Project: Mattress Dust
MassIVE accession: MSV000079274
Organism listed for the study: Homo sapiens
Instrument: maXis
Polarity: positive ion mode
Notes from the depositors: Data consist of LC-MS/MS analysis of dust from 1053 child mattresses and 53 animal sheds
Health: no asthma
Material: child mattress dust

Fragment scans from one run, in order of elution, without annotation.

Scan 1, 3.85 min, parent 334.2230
215.128:999
216.131:134
125.095:116
334.223:85
197.116:61
217.135:41
107.085:34

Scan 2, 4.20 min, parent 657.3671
657.368:999

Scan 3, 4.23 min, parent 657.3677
657.367:999

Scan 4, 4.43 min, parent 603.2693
415.165:999
245.070:759
227.060:538
263.081:438
416.168:305
246.074:68
417.170:57
228.064:55
433.177:44
264.087:44
209.049:36
153.019:21
265.079:21
419.159:17

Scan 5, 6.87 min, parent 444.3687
307.263:999
444.367:441
308.267:309
325.275:171
99.043:155
245.226:130
133.100:115
399.174:112
121.100:110
263.235:86
147.114:70
109.100:67
400.174:58
161.134:52

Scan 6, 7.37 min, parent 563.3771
563.376:999

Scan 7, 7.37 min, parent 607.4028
607.401:999
605.413:44

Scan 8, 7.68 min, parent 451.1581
282.279:999
170.130:759
366.351:257
191.037:163
175.023:138
405.164:128
283.281:123
171.134:115
177.025:115
367.351:96
189.040:92
423.166:87
181.053:77

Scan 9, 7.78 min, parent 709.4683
709.469:999

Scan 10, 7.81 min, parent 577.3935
577.393:999

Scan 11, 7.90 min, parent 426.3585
307.264:999
308.267:329
426.355:194
309.274:44

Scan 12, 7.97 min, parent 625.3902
625.391:999
